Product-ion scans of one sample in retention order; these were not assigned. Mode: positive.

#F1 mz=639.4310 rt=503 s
m/z = 89.0611 133.0876 623.5121
RelativeIntensity = 91 79 100

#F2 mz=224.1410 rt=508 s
m/z = 58.0655 79.0552 83.0861 91.0541 93.0697 95.0881 100.1127 101.9509 119.0532 121.0654 137.9643 165.0552 166.0576
RelativeIntensity = 7 9 4 3 42 4 6 15 3 40 3 100 6

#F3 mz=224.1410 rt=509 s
m/z = 58.0658 79.0529 91.0532 93.0700 94.0761 100.1112 101.9501 121.0660 137.9633 141.9341 142.9781 165.0547 166.0571
RelativeIntensity = 5 9 5 35 3 4 9 33 3 6 4 100 12

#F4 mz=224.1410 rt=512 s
m/z = 79.0546 91.0547 93.0703 94.0740 100.1143 101.9509 119.0520 121.0654 165.0549 166.0599
RelativeIntensity = 5 3 29 4 5 6 4 33 100 9

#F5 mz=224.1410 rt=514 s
m/z = 58.0649 79.0549 93.0632 93.0710 100.1139 101.9515 119.0503 121.0663 122.0679 165.0561 166.0585
RelativeIntensity = 3 6 5 28 5 6 7 24 3 100 9

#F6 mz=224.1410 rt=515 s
m/z = 58.0634 79.0545 91.0556 93.0705 94.0738 99.9690 100.1108 101.9516 121.0653 142.9773 143.1151 165.0554 166.0592
RelativeIntensity = 3 9 4 30 4 3 4 11 34 3 3 100 9

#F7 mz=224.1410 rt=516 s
m/z = 60.0809 79.0551 93.0709 100.1142 101.9502 119.0488 121.0656 165.0548 166.0584
RelativeIntensity = 3 7 25 7 4 7 24 100 11

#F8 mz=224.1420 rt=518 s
m/z = 58.0643 79.0539 91.0568 93.0709 94.0715 100.1109 101.9501 105.0354 119.0482 121.0652 142.9760 165.0557 166.0580 182.9663
RelativeIntensity = 3 10 3 41 4 9 9 3 3 29 4 100 18 3

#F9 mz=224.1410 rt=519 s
m/z = 58.0642 60.0806 79.0549 91.0529 93.0703 95.0847 99.9736 100.1128 101.9492 121.0657 141.9326 143.9603 165.0556 166.0624
RelativeIntensity = 4 4 11 4 27 3 4 10 11 29 4 3 100 9

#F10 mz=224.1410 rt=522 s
m/z = 60.0801 79.0555 93.0710 100.1128 101.9503 119.0468 121.0663 142.9787 165.0561 166.0593 182.9613
RelativeIntensity = 7 10 33 6 9 3 22 4 100 9 4

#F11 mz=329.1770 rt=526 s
m/z = 68.9975 91.0527 111.0073 129.0182 139.0029 139.0127 140.0085 157.0141 185.0816 202.0519 240.2681 241.2652 241.2777 268.2669
RelativeIntensity = 9 17 25 100 84 17 7 53 56 4 48 10 4 5

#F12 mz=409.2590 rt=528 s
m/z = 111.0444 142.9386 191.0886 265.1651 349.2194 353.1773 367.2298 369.1651 370.1728 371.1631 372.1640
RelativeIntensity = 3 3 3 3 8 3 5 21 3 100 15

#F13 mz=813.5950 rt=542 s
m/z = 184.0756 261.2194 425.2148 534.2545 535.2685 536.2751 591.4899 636.5976 654.5959 777.4091
RelativeIntensity = 44 9 24 24 100 40 11 14 50 10

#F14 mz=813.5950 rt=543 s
m/z = 133.0865 184.0749 221.0845 425.2215 534.2660 535.2685 536.2729 636.5817 636.6061 654.6058
RelativeIntensity = 17 70 9 23 30 100 36 12 16 52

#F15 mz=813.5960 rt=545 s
m/z = 184.0740 313.2756 425.1975 425.2141 534.2526 535.2692 536.2704 537.2736 573.4945 589.4854 591.5145 636.5823 637.5800 654.5975
RelativeIntensity = 47 9 7 12 17 100 30 13 8 8 8 24 10 32

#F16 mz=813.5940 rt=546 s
m/z = 89.0565 132.0854 184.0744 365.1973 425.2129 426.2194 534.2621 535.2708 536.2680 636.5952 654.5671 654.6013
RelativeIntensity = 6 12 35 8 12 10 19 100 44 22 7 21

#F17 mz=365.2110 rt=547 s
m/z = 109.1014 160.0284 220.1697 233.1421 240.2704 256.0559 283.1187 295.2451 323.2268 324.3186 324.3343 324.3590 327.0748 330.3178
RelativeIntensity = 36 43 28 56 51 28 36 47 33 80 89 37 59 100

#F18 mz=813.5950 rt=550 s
m/z = 184.0724 313.2677 355.0650 422.2339 425.2188 534.2553 534.2782 535.2690 536.2731 537.2739 636.5819 636.6046 654.5953 654.6176
RelativeIntensity = 28 7 9 9 7 9 8 100 30 10 8 10 33 12

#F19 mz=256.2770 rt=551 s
m/z = 74.0604 85.1014 88.0763 102.0917
RelativeIntensity = 26 21 100 56

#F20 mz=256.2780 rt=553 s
m/z = 62.0609 74.0589 88.0780 102.0945 137.0611 176.1467 197.1139 215.1182 217.1348 218.1561 229.1341 240.1999 240.2673
RelativeIntensity = 53 27 100 36 39 28 28 27 29 31 27 32 60

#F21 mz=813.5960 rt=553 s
m/z = 184.0720 425.2126 534.2672 535.2698 536.2745 537.2751 636.5784 636.6116 654.6046
RelativeIntensity = 28 10 13 100 42 11 9 16 53

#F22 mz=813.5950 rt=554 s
m/z = 184.0736 313.2721 425.2144 534.2590 535.2700 536.2762 636.5884 654.6006 655.5977
RelativeIntensity = 28 8 18 9 100 44 15 34 9

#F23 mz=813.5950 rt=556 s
m/z = 184.0726 425.2145 534.2612 535.2697 536.2742 537.2856 636.5916 654.6017
RelativeIntensity = 38 31 24 100 59 10 20 30

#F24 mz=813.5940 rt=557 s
m/z = 184.0689 184.0797 425.2118 534.2583 535.2691 536.2678 636.5922 637.5941 654.6031 655.6072
RelativeIntensity = 11 13 15 18 100 27 18 6 29 11

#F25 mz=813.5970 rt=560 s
m/z = 184.0742 425.2130 534.2621 535.2702 536.2711 537.2780 636.5919 654.6004 655.6050
RelativeIntensity = 27 13 31 100 46 7 19 44 13

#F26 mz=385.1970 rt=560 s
m/z = 81.0749 97.0671 105.0703 111.1259 163.1440 189.0108 241.1819 278.8537 324.3289 343.1266 344.1353 344.1905 344.3117 368.3883
RelativeIntensity = 28 37 31 42 28 34 27 100 71 38 41 27 26 61

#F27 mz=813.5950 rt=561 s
m/z = 184.0737 425.2116 534.2601 535.2712 536.2732 537.2682 636.5966 637.5945 654.5958 655.6142
RelativeIntensity = 9 10 26 100 35 7 19 7 31 7

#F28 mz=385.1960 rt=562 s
m/z = 69.0683 71.0851 105.0703 149.1277 164.1636 296.3333 305.2881 312.2958 324.3236 325.3186 343.1314 344.1413 344.2904 367.3322
RelativeIntensity = 18 15 38 23 18 18 15 19 100 15 25 16 15 20

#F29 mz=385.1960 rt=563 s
m/z = 73.9503 95.0864 97.1008 105.0687 107.9671 156.1434 173.1826 192.1708 256.1823 324.3256 325.3264 343.1313 368.3916 369.1154
RelativeIntensity = 24 27 23 63 29 23 28 24 25 100 49 39 51 29

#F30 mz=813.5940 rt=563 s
m/z = 184.0749 355.0646 534.2637 535.2711 536.2726 537.2753 636.5896 654.6031 655.5956
RelativeIntensity = 25 8 27 100 37 9 31 55 9

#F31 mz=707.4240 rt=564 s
m/z = 706.5168 707.3982 707.4885
RelativeIntensity = 1 100 4

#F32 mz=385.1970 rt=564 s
m/z = 81.0717 105.0702 106.0741 107.9682 118.0438 149.0257 175.0574 256.2624 297.2747 324.3168 324.3331 325.3228 344.1364 351.2831
RelativeIntensity = 34 46 66 100 35 59 30 48 35 59 100 54 82 54

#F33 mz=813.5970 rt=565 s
m/z = 184.0735 534.2535 535.2720 536.2753 636.5919 654.6023
RelativeIntensity = 15 12 100 43 30 52

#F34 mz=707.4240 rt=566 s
m/z = 706.4773 706.5206 707.3977 707.4838 707.5193
RelativeIntensity = 1 1 100 4 1

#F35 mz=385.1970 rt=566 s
m/z = 89.9580 95.0875 97.1011 170.1110 181.1601 282.2817 303.2464 324.3243 325.3261 343.1304 347.2992 354.2191 366.3344 368.3867
RelativeIntensity = 18 36 30 19 20 21 17 100 29 62 20 17 47 26

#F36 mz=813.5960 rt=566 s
m/z = 184.0743 385.1820 534.2651 535.2672 536.2750 537.2755 636.5938 654.6073 655.5935
RelativeIntensity = 14 7 28 100 36 7 23 46 8

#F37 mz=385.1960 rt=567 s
m/z = 97.1027 105.0722 135.1047 170.0766 247.2527 268.1267 297.2690 324.3226 325.3338 344.1331 353.2114 366.3416 368.3845
RelativeIntensity = 22 29 23 31 24 30 35 100 21 29 36 34 30

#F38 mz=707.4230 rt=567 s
m/z = 385.1736
RelativeIntensity = 100

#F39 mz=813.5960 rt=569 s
m/z = 184.0718 385.1799 534.2628 535.2695 536.2728 636.5928 654.6032 655.6086
RelativeIntensity = 15 8 23 100 45 32 56 7

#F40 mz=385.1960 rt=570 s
m/z = 105.0690 125.0940 165.0210 198.8250 234.2185 324.3170 324.3363 330.6822 343.1196 353.2820 368.1456 368.3803 370.2660 371.2960
RelativeIntensity = 100 66 55 36 56 36 42 50 52 34 53 78 53 86

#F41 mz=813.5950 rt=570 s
m/z = 184.0721 425.2133 534.2619 535.2681 536.2759 537.2794 636.5909 654.6026 655.6027
RelativeIntensity = 17 10 22 100 36 7 29 52 19

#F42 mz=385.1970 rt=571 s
m/z = 105.0678 111.0793 133.9009 175.1471 232.1949 247.2448 324.3201 325.3396 338.3408 343.1310 344.1326 347.4165 368.3880 369.3924
RelativeIntensity = 64 40 87 38 49 95 100 42 45 55 73 47 67 40

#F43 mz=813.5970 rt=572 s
m/z = 184.0730 355.0697 534.2609 535.2695 536.2740 537.2719 636.5893 654.6016 655.6055
RelativeIntensity = 15 9 20 100 33 7 36 56 13

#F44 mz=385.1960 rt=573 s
m/z = 79.0803 85.1088 95.0869 105.0709 129.0586 157.0860 184.8861 189.2036 247.2530 299.1959 324.3271 343.1362 366.2950 367.3358
RelativeIntensity = 35 28 44 39 37 26 32 35 33 27 100 48 27 32

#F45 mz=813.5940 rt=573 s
m/z = 184.0728 425.2149 534.2624 535.2712 536.2744 636.5882 654.6014 655.6063
RelativeIntensity = 12 7 20 100 35 30 56 8

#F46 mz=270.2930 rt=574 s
m/z = 71.0859 158.1548 159.1586
RelativeIntensity = 13 100 12

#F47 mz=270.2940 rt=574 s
m/z = 71.0865 158.1539 159.1570
RelativeIntensity = 15 100 14

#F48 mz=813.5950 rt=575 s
m/z = 184.0738 534.2622 535.2710 536.2719 618.5846 636.5910 654.6027 655.5952
RelativeIntensity = 11 21 100 35 7 34 50 9

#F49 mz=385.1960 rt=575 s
m/z = 81.0708 120.0663 149.0223 178.1205 247.2438 296.3372 324.3248 325.3226 343.1308 345.2427 366.3389 367.3299 370.2868 371.2999
RelativeIntensity = 53 32 39 46 100 56 91 40 75 48 51 32 33 33

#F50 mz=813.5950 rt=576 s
m/z = 184.0757 534.2629 535.2693 536.2740 636.5913 654.5990 655.6047
RelativeIntensity = 11 20 100 33 31 60 9

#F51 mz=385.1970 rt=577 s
m/z = 83.0870 85.1010 105.0672 109.1005 247.2420 301.1716 324.3236 343.1367 345.1992 366.3303 367.3239 367.3386 368.3925 371.2939
RelativeIntensity = 18 18 20 20 35 43 100 70 29 23 17 17 27 17

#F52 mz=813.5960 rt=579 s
m/z = 184.0745 534.2594 535.2705 536.2720 537.2751 636.5936 637.5966 654.6033 655.6032
RelativeIntensity = 9 25 100 40 9 38 9 72 15

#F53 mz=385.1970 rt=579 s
m/z = 107.9673 149.0241 157.0837 159.1169 179.1932 184.8859 248.2462 275.8690 324.3176 343.2077 344.1371 346.3143 367.3403 368.3927
RelativeIntensity = 28 100 19 31 27 31 21 25 43 25 43 19 41 38

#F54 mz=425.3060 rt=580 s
m/z = 281.1355 301.1421 365.1932 366.1975 385.1788 386.1817 387.1789
RelativeIntensity = 6 5 31 7 100 19 6

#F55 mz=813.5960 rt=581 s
m/z = 184.0739 534.2628 535.2698 536.2742 636.5912 637.5974 654.6049 655.6078
RelativeIntensity = 8 24 100 36 47 8 77 17

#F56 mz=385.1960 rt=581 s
m/z = 69.0689 105.0721 107.9709 129.0544 133.1019 149.0244 247.2418 324.3100 324.3272 343.1284 345.1283 347.3155 367.3419 368.3866
RelativeIntensity = 8 13 13 10 9 100 8 10 29 21 9 9 15 8

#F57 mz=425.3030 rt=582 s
m/z = 281.1361 301.1404 315.1193 343.1311 365.1930 366.1998 385.1789 386.1812 387.1786
RelativeIntensity = 5 4 5 5 31 6 100 21 8

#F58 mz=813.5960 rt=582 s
m/z = 184.0727 534.2606 535.2690 536.2718 636.5912 637.5947 654.6006 655.6083
RelativeIntensity = 7 20 100 32 50 8 71 17

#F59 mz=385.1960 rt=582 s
m/z = 69.0701 95.0838 107.9677 149.0259 297.2787 324.3253 325.3291 343.1307 344.1365 348.3255 366.3276 367.3384 368.3910 369.3774
RelativeIntensity = 38 54 75 70 52 100 38 60 59 39 59 63 45 43

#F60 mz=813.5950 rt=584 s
m/z = 534.2629 535.2700 536.2755 618.5770 636.5922 637.5909 654.6041 655.6037
RelativeIntensity = 20 100 32 7 50 10 88 16

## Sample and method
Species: Camellia sinensis
Study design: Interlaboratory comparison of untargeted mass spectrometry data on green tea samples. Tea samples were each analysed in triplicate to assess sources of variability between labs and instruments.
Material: green tea
Dataset: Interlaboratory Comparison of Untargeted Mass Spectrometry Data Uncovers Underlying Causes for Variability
